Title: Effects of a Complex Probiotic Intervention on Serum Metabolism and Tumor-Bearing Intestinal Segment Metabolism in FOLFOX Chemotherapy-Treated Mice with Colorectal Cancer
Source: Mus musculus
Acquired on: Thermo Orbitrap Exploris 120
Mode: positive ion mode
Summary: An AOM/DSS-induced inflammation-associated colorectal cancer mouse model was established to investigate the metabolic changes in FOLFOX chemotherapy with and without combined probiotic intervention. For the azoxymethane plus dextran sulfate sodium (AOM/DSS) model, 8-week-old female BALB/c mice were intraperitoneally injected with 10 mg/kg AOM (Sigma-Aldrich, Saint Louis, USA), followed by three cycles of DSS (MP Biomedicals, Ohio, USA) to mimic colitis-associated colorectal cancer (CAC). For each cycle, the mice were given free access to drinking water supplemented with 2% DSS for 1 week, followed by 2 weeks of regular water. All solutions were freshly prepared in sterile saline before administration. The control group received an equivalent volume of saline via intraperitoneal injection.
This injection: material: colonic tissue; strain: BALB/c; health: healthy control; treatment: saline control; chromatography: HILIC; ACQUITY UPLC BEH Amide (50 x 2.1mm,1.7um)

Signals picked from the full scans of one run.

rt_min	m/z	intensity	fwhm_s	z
0.55	90.067	2.0e6	3	-
0.55	86.952	1.9e6	3	-
0.55	201.123	1.8e6	3	-
0.55	705.590	1.1e6	5	1
0.55	330.202	9.0e5	3	-
0.55	214.253	8.8e5	4	-
0.55	460.311	4.9e5	3	-
0.55	785.651	4.0e5	5	-
0.55	759.635	3.4e5	3	-
0.55	99.055	2.8e5	6	-
0.56	814.571	3.7e6	3	-
0.56	878.568	3.6e6	3	1
0.56	892.676	3.1e6	3	-
0.56	848.655	3.0e6	3	1
0.56	90.179	2.6e6	2	-
0.56	850.669	2.3e6	3	-
0.56	880.582	2.3e6	3	-
0.56	250.093	2.2e6	2	-
0.56	846.639	2.0e6	3	-
0.56	840.587	1.8e6	3	1
0.56	914.660	1.7e6	3	-
0.56	844.619	1.7e6	3	-
0.56	910.631	1.6e6	3	-
0.56	894.690	1.4e6	3	-
0.56	731.606	7.9e5	4	-
0.56	90.733	7.5e5	3	-
0.56	88.076	5.1e5	7	-
0.56	757.622	4.8e5	3	-
0.56	175.144	4.7e5	3	-
0.56	437.236	4.3e5	3	-
0.56	87.176	4.1e5	3	-
0.56	704.577	3.5e5	5	-
0.57	92.734	3.7e6	3	-
0.57	88.290	3.4e6	3	-
0.57	520.332	3.1e6	4	1
0.57	772.525	3.0e6	4	1
0.57	788.557	2.6e6	3	1
0.57	88.066	2.3e6	3	-
0.57	87.064	2.3e6	3	-
0.57	89.619	2.3e6	3	-
0.57	85.287	2.1e6	3	-
0.57	92.845	1.8e6	3	-
0.57	87.842	1.7e6	3	-
0.57	88.401	1.5e6	3	-
0.57	804.590	1.3e6	3	1
0.57	92.510	1.3e6	3	-
0.57	802.573	1.1e6	3	-
0.57	872.554	1.1e6	3	1
0.57	88.177	1.1e6	3	-
0.57	90.957	1.1e6	3	-
0.57	800.556	1.1e6	3	1
0.57	497.235	1.0e6	3	-
0.57	453.209	9.1e5	5	-
0.57	92.621	7.3e5	3	-
0.57	93.069	6.7e5	3	-
0.57	221.113	6.5e5	5	-
0.57	92.286	5.9e5	3	-
0.57	874.567	5.7e5	3	-
0.57	844.678	4.7e5	3	-
0.57	154.086	4.2e5	3	-
0.57	812.506	4.1e5	3	-
0.57	788.497	3.8e5	3	-
0.57	199.001	3.1e5	11	-
0.58	764.558	3.9e6	3	1
0.58	848.555	3.6e6	4	1
0.58	824.611	2.3e6	4	1
0.58	846.539	1.5e6	5	1
0.58	822.596	1.4e6	3	1
0.58	83.394	1.4e6	5	-
0.58	90.290	1.4e6	3	-
0.58	821.584	1.1e6	5	-
0.58	762.542	1.1e6	4	1
0.58	83.170	1.0e6	5	-
0.58	842.659	9.3e5	5	1
0.58	564.358	9.0e5	8	-
0.58	541.262	8.0e5	3	-
0.58	93.182	7.5e5	3	-
0.58	83.618	5.8e5	5	-
0.58	83.506	5.8e5	4	-
0.58	88.514	4.9e5	4	-
0.58	83.282	4.7e5	5	-
0.58	93.293	4.3e5	3	-
0.58	83.730	3.2e5	4	-
0.58	88.625	2.6e5	3	-
0.59	738.543	2.0e6	8	1
0.59	828.551	1.5e6	5	1
0.59	85.399	1.4e6	5	-
0.59	80.503	1.2e6	6	-
0.59	844.524	1.1e6	4	1
0.59	746.513	8.2e5	8	1
0.59	85.511	7.3e5	5	-
0.59	80.615	5.3e5	7	-
0.59	89.395	3.8e5	3	-
0.59	90.403	3.7e5	5	-
0.59	585.287	3.4e5	6	-
0.60	84.510	3.8e6	3	-
0.60	74.096	3.8e6	4	-
0.60	772.619	3.1e6	5	1
0.60	87.400	3.0e6	2	-
0.60	84.286	2.6e6	3	-
0.60	84.397	1.2e6	3	-
0.60	736.527	5.9e5	6	-
0.60	195.644	4.0e5	3	-
0.60	88.062	2.3e5	5	-
0.61	84.621	3.5e6	2	1
0.61	790.535	2.4e6	7	1
0.61	87.288	2.1e6	6	-
0.61	87.512	1.7e6	7	-
0.61	778.534	1.6e6	5	1
0.61	81.395	1.3e6	3	-
0.61	722.511	1.2e6	8	1
0.61	824.552	1.2e6	7	1
0.61	800.611	9.8e5	7	1
0.61	86.729	9.4e5	6	-
0.61	87.624	9.0e5	7	-
0.61	696.495	5.1e5	7	-
0.61	85.507	4.6e5	6	-
0.61	802.533	4.0e5	4	-
0.61	712.525	3.6e5	7	-
0.61	751.590	2.3e5	5	-
0.62	740.558	2.3e6	5	1
0.62	85.395	8.1e5	9	-
0.62	82.733	6.3e5	5	-
0.62	710.510	5.3e5	6	-
0.62	87.736	3.5e5	9	-
0.62	82.844	3.1e5	5	-
0.62	85.171	2.4e5	6	-
0.63	798.538	3.1e6	7	1
0.63	765.524	2.9e6	7	-
0.63	284.330	1.9e6	4	1
0.63	82.957	1.3e6	9	-
0.63	84.062	1.0e6	8	-
0.63	83.068	5.7e5	8	-
0.63	83.838	4.0e5	7	-
0.63	85.843	2.7e5	6	-
0.63	190.148	2.3e5	8	-
0.64	368.351	3.2e6	5	1
0.64	728.557	2.5e6	11	1
0.64	796.523	2.4e6	8	1
0.64	81.507	2.0e6	3	-
0.64	727.544	1.8e6	9	-
0.64	733.589	1.8e6	9	-
0.64	703.544	1.6e6	8	-
0.64	370.367	1.5e6	4	1
0.64	730.573	1.3e6	11	1
0.64	414.336	1.1e6	5	-
0.64	184.073	1.1e6	14	-
0.64	84.733	1.0e6	8	-
0.64	390.336	9.9e5	5	1
0.64	302.305	7.7e5	5	-
0.64	168.065	5.6e5	16	-
0.64	714.542	5.1e5	7	-
0.64	762.501	4.8e5	7	-
0.64	392.351	4.2e5	4	-
0.64	788.520	3.8e5	6	-
0.64	698.510	3.5e5	7	-
0.66	716.558	2.8e6	9	1
0.66	366.336	1.7e6	5	1
0.66	738.505	1.3e6	9	1
0.66	256.299	8.8e5	5	-
0.66	608.383	5.7e5	9	1
0.67	340.320	1.6e6	5	1
0.67	78.505	1.2e6	3	-
0.67	729.524	9.3e5	9	-
0.67	674.510	8.4e5	10	-
0.67	82.953	7.0e5	9	-
0.67	752.521	4.9e5	5	1
0.67	688.525	4.7e5	10	-
0.67	78.616	4.4e5	3	-
0.67	328.320	3.3e5	5	-
0.67	784.075	2.7e5	3	-
0.67	79.953	2.6e5	8	-
0.67	772.074	2.5e5	5	-
0.67	677.529	2.5e5	9	-
0.67	738.580	2.5e5	9	-
0.67	184.056	2.4e5	3	-
0.68	700.526	1.5e6	9	1
0.68	228.268	7.8e5	5	-
0.68	82.281	2.9e5	7	-
0.68	364.320	2.4e5	3	-
0.68	770.060	2.3e5	7	-
0.69	770.508	1.6e6	8	1
0.69	184.206	1.5e6	5	1
0.69	714.505	6.7e5	9	1
0.69	314.305	4.7e5	6	-
0.69	372.243	3.9e5	5	-
0.69	83.064	3.2e5	7	-
0.69	381.263	2.7e5	10	-
0.70	81.507	2.5e6	5	-
0.70	728.520	2.0e6	10	-
0.70	704.558	1.9e6	7	1
0.70	690.542	1.8e6	9	1
0.70	81.731	1.8e6	8	-
0.70	81.171	7.7e5	9	-
0.70	80.062	7.6e5	8	-
0.70	79.842	6.2e5	9	-
0.70	676.526	6.2e5	11	-
0.70	82.729	4.9e5	9	-
0.70	79.838	4.6e5	9	-
0.70	675.515	4.3e5	7	-
0.70	652.411	4.2e5	7	-
0.70	81.842	4.1e5	9	-
0.70	664.526	4.0e5	9	-
0.70	771.066	4.0e5	6	-
0.70	760.724	3.9e5	6	-
0.70	78.281	3.8e5	7	-
0.70	269.160	3.0e5	5	-
0.70	80.173	2.6e5	9	-
0.70	208.154	2.3e5	7	-
0.70	76.951	2.3e5	7	-
0.71	111.055	3.9e6	3	-
0.71	692.521	3.1e6	8	1
0.71	78.505	1.9e6	6	-
0.71	760.655	1.4e6	9	-
0.71	690.505	9.4e5	9	-
0.71	78.616	8.2e5	7	-
0.71	300.191	7.5e5	6	1
0.71	678.542	6.0e5	9	1
0.71	702.505	5.2e5	9	1
0.71	696.437	2.7e5	6	-
0.71	548.407	2.5e5	4	-
0.72	826.595	7.1e5	9	1
0.72	726.504	2.8e5	5	-
0.73	732.486	5.3e5	8	-
0.73	113.071	5.1e5	5	-
0.73	734.498	4.2e5	7	-
0.73	242.113	3.5e5	5	-
0.74	678.506	2.6e6	9	1
0.74	270.315	1.7e6	7	1
0.74	226.180	1.5e6	4	-
0.74	244.190	1.1e6	4	-
0.74	529.529	4.8e5	6	-
0.74	272.160	3.9e5	3	-
0.74	694.528	3.3e5	9	-
0.74	688.490	3.3e5	9	-
0.74	706.457	2.9e5	5	-
0.74	750.593	2.8e5	9	-
0.74	828.606	2.4e5	11	-
0.76	207.097	1.7e6	6	-
0.76	251.077	1.6e6	5	-
0.76	184.133	1.1e6	33	1
0.76	318.300	9.7e5	3	-
0.76	800.580	6.1e5	8	1
0.76	99.055	4.7e5	27	-
0.76	729.596	4.6e5	15	-
0.76	140.082	4.5e5	6	-
0.76	691.508	4.1e5	11	-
0.76	99.091	3.2e5	24	-
0.76	775.560	2.4e5	9	-
0.76	842.586	2.4e5	7	-
0.76	171.055	2.3e5	24	-
0.76	570.420	2.3e5	5	-
0.77	337.237	1.2e6	7	1
0.77	177.087	1.2e6	3	-
0.77	813.681	6.3e5	13	1
0.77	167.092	5.6e5	6	-
0.77	320.294	5.4e5	6	-
0.77	159.076	3.4e5	3	-
0.77	150.055	3.3e5	28	-
0.77	401.309	2.9e5	11	-
0.77	429.376	2.8e5	11	-
0.78	274.274	2.1e6	19	1
0.78	108.055	2.0e6	25	-
0.78	123.055	1.4e6	17	-
0.78	731.606	1.1e6	19	-
0.78	217.118	1.1e6	4	-
0.78	448.342	5.1e5	13	1
0.78	372.274	5.0e5	9	-
0.78	811.664	5.0e5	11	1
0.78	78.175	4.9e5	19	-
0.78	212.118	3.5e5	5	-
0.78	112.058	3.5e5	23	-
0.78	814.561	2.9e5	8	1
0.78	130.086	2.7e5	9	-
0.78	482.404	2.4e5	31	-
0.78	187.107	2.4e5	3	-
0.78	120.065	2.4e5	7	-
0.79	173.071	1.2e6	25	1
0.79	166.049	7.4e5	8	-
0.79	248.114	5.3e5	5	-
0.79	88.076	3.9e5	27	-
0.79	452.221	3.2e5	12	-
0.79	744.496	3.1e5	13	-
0.79	746.513	2.9e5	7	-
0.79	802.592	2.7e5	13	-
0.79	509.287	2.2e5	14	-
0.80	242.284	2.2e6	6	1
0.80	400.305	1.1e6	10	-
0.80	428.373	8.1e5	13	-
0.80	538.519	6.7e5	21	1
0.80	660.511	5.3e5	9	1
0.80	346.331	5.1e5	6	-
0.80	411.187	4.8e5	7	-
0.80	689.560	2.8e5	23	-
0.81	232.129	9.3e5	5	-
0.81	701.560	9.2e5	17	-
0.81	282.119	8.1e5	6	1
0.81	149.071	5.4e5	21	-
0.81	214.118	5.3e5	5	-
0.81	215.102	4.7e5	4	-
0.81	197.128	2.4e5	24	-
0.82	440.300	1.5e6	6	1
0.82	200.237	9.5e5	7	-
0.82	286.310	5.3e5	13	-
0.82	426.357	4.8e5	14	-
0.82	116.045	3.4e5	5	-
0.82	442.317	3.2e5	6	-
0.82	281.095	3.1e5	12	-
0.82	341.210	3.1e5	8	-
0.82	129.066	2.6e5	27	-
0.82	513.318	2.6e5	12	-
0.82	363.252	2.5e5	8	-
0.82	167.081	2.5e5	25	-
0.82	511.302	2.3e5	13	-
0.83	145.072	1.3e6	5	-
0.83	189.065	7.7e5	21	-
0.83	444.331	6.9e5	5	-
0.83	412.269	4.8e5	7	-
0.83	215.054	4.5e5	5	-
0.83	414.285	3.9e5	6	-
0.83	359.221	3.6e5	7	-
0.83	73.040	3.4e5	6	-
0.83	497.279	3.1e5	14	-
0.83	433.198	2.4e5	9	-
0.84	416.300	1.7e6	17	1
0.84	199.080	1.1e6	6	-
0.84	388.269	6.6e5	17	1
0.84	248.124	3.2e5	6	-
0.84	100.075	3.2e5	25	-
0.84	417.224	2.9e5	5	-
0.85	175.082	2.6e6	5	-
0.85	103.050	5.8e5	5	-
0.85	200.128	4.2e5	22	-
0.85	169.060	2.9e5	15	-
0.85	102.066	2.9e5	5	-
0.85	213.038	2.9e5	5	-
0.85	86.096	2.3e5	28	-
0.87	197.064	1.1e6	5	-
0.87	191.081	8.0e5	15	-
0.87	235.119	6.1e5	7	-
0.87	231.058	3.9e5	24	-
0.87	428.336	3.6e5	3	-
0.87	118.086	3.5e5	24	-
0.87	214.253	3.2e5	9	-
0.87	115.050	2.3e5	6	-
0.87	335.193	2.3e5	7	-
0.88	307.201	4.0e5	3	-
0.88	253.093	2.6e5	6	-
0.88	332.315	2.3e5	3	-
0.89	290.134	9.2e5	7	1
0.89	326.088	6.8e5	5	-
0.89	566.332	6.7e5	3	-
0.89	393.225	6.7e5	17	-
0.89	377.230	4.8e5	9	-
0.89	319.226	3.8e5	4	-
0.89	357.278	3.8e5	3	-
0.89	128.082	3.8e5	10	-
0.89	331.196	3.1e5	3	-
0.89	260.160	2.9e5	3	-
0.89	776.575	2.9e5	6	-
0.89	301.216	2.9e5	5	-
0.89	877.579	2.8e5	3	-
0.89	104.070	2.4e5	14	-
0.89	823.544	2.2e5	5	-
0.90	262.139	1.0e6	4	-
0.90	154.097	6.9e5	5	-
0.90	300.289	4.8e5	3	-
0.90	282.279	3.0e5	4	-
0.91	467.276	2.9e6	11	1
0.91	200.103	2.4e6	3	1
0.91	335.221	2.2e6	5	1
0.91	317.211	1.8e6	5	1
0.91	201.087	1.5e6	3	-
0.91	125.038	1.4e6	3	-
0.91	523.243	1.1e6	9	-
0.91	140.002	9.7e5	19	-
0.91	449.266	7.9e5	10	1
0.91	169.076	6.8e5	22	-
0.91	530.345	6.4e5	13	1
0.91	132.102	5.3e5	29	-
0.91	122.081	5.0e5	23	-
0.91	313.154	4.9e5	7	-
0.91	398.290	4.2e5	20	-
0.91	125.071	4.0e5	30	-
0.91	258.279	3.9e5	3	-
0.91	175.086	3.2e5	26	-
0.91	361.208	2.7e5	7	-
0.91	316.284	2.7e5	5	-
0.92	288.155	1.5e6	6	1
0.92	423.214	1.3e6	6	1
0.92	400.342	7.8e5	18	1
0.92	313.273	7.0e5	10	1
0.92	371.229	4.6e5	13	-
0.92	273.090	4.6e5	5	-
0.92	375.213	3.3e5	5	-
0.92	391.188	2.7e5	5	-
0.92	439.266	2.5e5	9	-
0.92	100.112	2.4e5	23	-
0.93	407.240	2.3e6	5	1
0.93	170.092	2.0e6	11	1
